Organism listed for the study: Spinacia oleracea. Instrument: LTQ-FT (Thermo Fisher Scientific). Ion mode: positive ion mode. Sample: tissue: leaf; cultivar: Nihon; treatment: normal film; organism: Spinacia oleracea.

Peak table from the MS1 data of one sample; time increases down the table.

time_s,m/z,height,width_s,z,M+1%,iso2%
75,405.207,1.6e4,10,-,-,-
75,405.458,1.3e4,10,-,-,-
75,308.001,1.1e4,139,1,15,91
75,304.640,8.6e3,91,-,-,-
182,405.207,1.1e4,13,-,-,-
182,308.001,9.7e3,25,1,11,95
182,405.458,9.3e3,13,-,-,-
188,203.098,8.3e3,62,3,25,-
272,405.207,2.3e4,11,-,-,-
272,405.458,1.8e4,11,-,-,-
272,308.001,1.3e4,36,1,14,90
272,1360.769,1.0e4,11,2,154,-
272,304.640,1.0e4,114,-,-,-
272,203.098,7.7e3,66,3,32,-
359,304.640,9.6e3,76,-,-,-
373,691.034,2.0e4,12,-,-,-
373,614.255,1.9e4,16,-,-,-
373,552.831,1.7e4,16,-,-,-
373,394.883,1.2e4,19,-,-,-
373,425.258,1.0e4,13,-,-,-
378,446.187,1.3e4,9,-,-,-
380,652.230,1.2e4,7,-,-,-
380,921.394,1.0e4,17,-,-,-
382,723.197,2.9e4,9,1,26,-
382,361.134,2.5e4,9,-,-,-
382,108.372,2.2e4,7,-,-,-
382,487.167,1.9e4,11,-,-,-
382,342.140,1.8e4,9,-,-,-
382,543.133,1.4e4,9,-,-,-
382,505.177,1.2e4,9,-,-,-
382,502.587,1.2e4,19,-,-,-
382,460.705,1.1e4,13,-,-,-
382,1105.663,1.1e4,13,-,-,-
382,289.092,1.1e4,7,-,-,-
382,219.027,8.2e3,11,-,-,-
384,385.171,1.2e4,7,-,-,-
384,1102.703,1.1e4,9,-,-,-
384,204.087,1.0e4,7,-,-,-
386,162.558,1.4e4,5,2,28,-
386,249.206,8.2e3,7,-,-,-
389,434.187,2.9e4,14,-,-,-
391,394.881,2.0e4,7,-,-,-
391,127.334,1.9e4,16,-,-,-
391,789.740,1.3e4,7,-,-,-
391,368.560,9.4e3,9,-,-,-
393,353.241,2.9e4,7,-,-,-
393,269.792,2.7e4,11,-,-,-
393,307.147,2.4e4,11,-,-,-
393,327.733,2.3e4,13,-,-,-
393,117.582,1.8e4,7,-,-,-
393,223.487,1.8e4,13,-,-,-
393,117.583,1.7e4,7,-,-,-
393,327.719,1.5e4,11,-,-,-
394,460.711,3.0e4,13,-,-,-
394,327.728,2.7e4,9,-,-,-
394,614.275,2.6e4,16,-,-,-
394,552.850,2.6e4,16,-,-,-
394,269.787,2.4e4,11,-,-,-
394,269.799,2.2e4,18,-,-,-
394,325.219,2.1e4,11,-,-,-
394,327.726,2.0e4,9,-,-,-
394,614.251,1.6e4,11,-,-,-
396,390.200,2.4e4,9,-,-,-
396,290.985,1.3e4,14,-,-,-
400,495.114,1.4e4,7,-,-,-
402,315.129,2.1e4,8,-,-,-
402,691.110,1.9e4,18,-,-,-
402,493.117,1.9e4,11,-,-,-
402,214.051,1.6e4,5,-,-,-
403,235.181,2.0e4,13,-,-,-
405,394.892,2.7e4,24,-,-,-
405,502.586,2.6e4,17,-,-,-
405,465.051,2.3e4,7,-,-,-
405,368.566,1.9e4,15,-,-,-
405,272.134,1.5e4,6,-,-,-
405,345.530,1.4e4,19,-,-,-
407,502.579,2.8e4,10,-,-,-
407,425.258,2.8e4,11,-,-,-
407,368.559,2.2e4,6,-,-,-
407,597.224,1.4e4,8,-,-,-
408,400.182,3.0e4,6,-,-,-
408,1097.712,1.6e4,8,-,-,-
408,157.097,1.5e4,8,-,-,-
410,425.273,2.9e4,13,-,-,-
410,360.149,2.5e4,10,-,-,-
410,394.898,2.5e4,5,-,-,-
410,116.070,2.1e4,8,-,-,-
410,364.269,1.8e4,8,-,-,-
410,359.739,1.7e4,15,-,-,-
410,157.097,1.6e4,10,-,-,-
410,614.311,1.4e4,7,-,-,-
410,325.214,1.2e4,11,-,-,-
410,1108.254,1.1e4,17,-,-,-
410,325.208,1.1e4,11,-,-,-
410,223.485,9.9e3,15,-,-,-
413,235.181,2.5e4,9,-,-,-
413,684.256,1.1e4,11,-,-,-
415,363.069,1.1e4,7,-,-,-
415,204.086,9.9e3,11,-,-,-
417,811.272,2.5e4,7,1,28,-
417,289.092,1.3e4,13,-,-,-
417,361.134,1.2e4,11,-,-,-
417,384.150,8.8e3,11,-,-,-
419,342.140,1.4e4,9,-,-,-
419,829.283,1.2e4,20,-,-,-
419,1108.383,1.0e4,15,-,-,-
419,1117.389,9.9e3,13,2,113,-
419,204.087,9.1e3,15,-,-,-
420,1198.416,2.4e4,13,2,90,-
420,162.556,1.7e4,13,-,-,-
420,1288.450,8.6e3,9,-,-,-
422,1044.386,2.9e4,11,1,29,-
422,614.266,2.5e4,24,-,-,-
422,705.186,2.3e4,17,-,-,-
422,789.762,1.8e4,13,-,-,-
422,1407.432,1.6e4,9,-,-,-
422,502.584,1.4e4,15,-,-,-
422,1386.503,1.2e4,9,-,-,-
422,1279.444,7.7e3,11,2,114,-
424,724.200,2.9e4,17,1,20,-
424,552.836,1.9e4,13,-,-,-
424,394.887,1.5e4,13,-,-,-
424,921.381,1.5e4,13,-,-,-
424,1382.044,1.3e4,13,-,-,-
424,1066.317,1.3e4,15,-,-,-
424,1108.886,1.2e4,11,-,-,-
424,783.219,9.3e3,9,-,-,-
424,225.060,9.1e3,13,-,-,-
426,1047.305,2.5e4,9,1,35,-
426,1351.466,2.1e4,6,1,47,-
426,1227.369,2.0e4,11,1,43,-
426,1009.348,1.8e4,9,1,45,-
426,1026.371,1.7e4,8,-,-,-
426,382.083,1.6e4,30,-,-,-
426,1206.438,1.3e4,13,1,49,-
428,249.206,1.0e4,18,-,-,-
428,523.206,1.0e4,16,-,-,-
430,791.294,2.2e4,7,-,-,-
430,242.087,1.0e4,13,-,-,-
430,383.078,9.7e3,18,-,-,-
430,981.474,8.7e3,9,2,98,-
432,666.177,2.5e4,7,1,31,-
432,1139.655,1.3e4,14,1,83,35
432,495.115,1.2e4,13,-,-,-
432,324.059,1.1e4,7,-,-,-
432,361.154,8.4e3,8,-,-,-
432,350.117,7.6e3,22,-,-,-
433,828.230,1.3e4,8,-,-,-
433,394.901,9.8e3,45,-,-,-
433,425.278,7.8e3,16,-,-,-
435,193.071,1.6e4,5,-,-,-
435,580.155,1.3e4,7,-,-,-
435,1027.381,1.1e4,11,-,-,-
437,502.617,1.9e4,8,-,-,-
437,368.588,1.2e4,12,-,-,-
437,236.184,8.0e3,20,-,-,-
438,394.897,1.7e4,23,-,-,-
438,1105.691,1.4e4,30,-,-,-
438,339.092,1.3e4,7,-,-,-
438,428.037,1.1e4,9,-,-,-
438,683.144,1.1e4,7,-,-,-
438,335.074,8.6e3,7,-,-,-
438,345.536,7.8e3,19,-,-,-
440,789.777,2.9e4,16,-,-,-
440,425.269,2.2e4,11,-,-,-
440,394.891,2.1e4,18,-,-,-
440,1382.069,2.0e4,21,-,-,-
440,1105.670,1.9e4,18,-,-,-
440,345.531,1.1e4,16,-,-,-
442,414.197,1.4e4,6,-,-,-
442,425.262,1.3e4,30,-,-,-
442,368.563,8.4e3,13,-,-,-
444,552.833,1.8e4,20,-,-,-
444,502.578,1.4e4,18,-,-,-
444,366.285,1.3e4,15,-,-,-
444,159.112,1.3e4,9,-,-,-
444,394.885,1.2e4,16,-,-,-
444,460.703,1.1e4,21,-,-,-
444,460.697,9.7e3,20,-,-,-
446,789.787,1.7e4,54,-,-,-
446,1218.776,1.5e4,11,1,80,-
446,614.298,1.5e4,25,-,-,-
446,691.079,1.5e4,21,-,-,-
446,540.612,1.4e4,14,-,-,-
446,552.868,1.3e4,11,-,-,-
446,394.908,1.1e4,23,-,-,-
446,502.608,9.7e3,13,-,-,-
448,723.196,2.0e4,20,1,27,-
448,614.287,1.6e4,16,-,-,-
448,802.318,7.8e3,9,-,-,-
449,614.265,2.1e4,30,-,-,-
449,350.117,1.3e4,9,-,-,-
449,702.267,1.1e4,17,1,41,-
451,236.184,1.0e4,9,-,-,-
451,249.206,9.7e3,20,-,-,-
451,307.585,8.4e3,7,-,-,-
453,449.631,1.7e4,17,2,43,-
453,263.016,1.3e4,17,-,-,-
455,1140.659,1.3e4,125,-,-,-
456,611.288,1.3e4,356,-,-,-
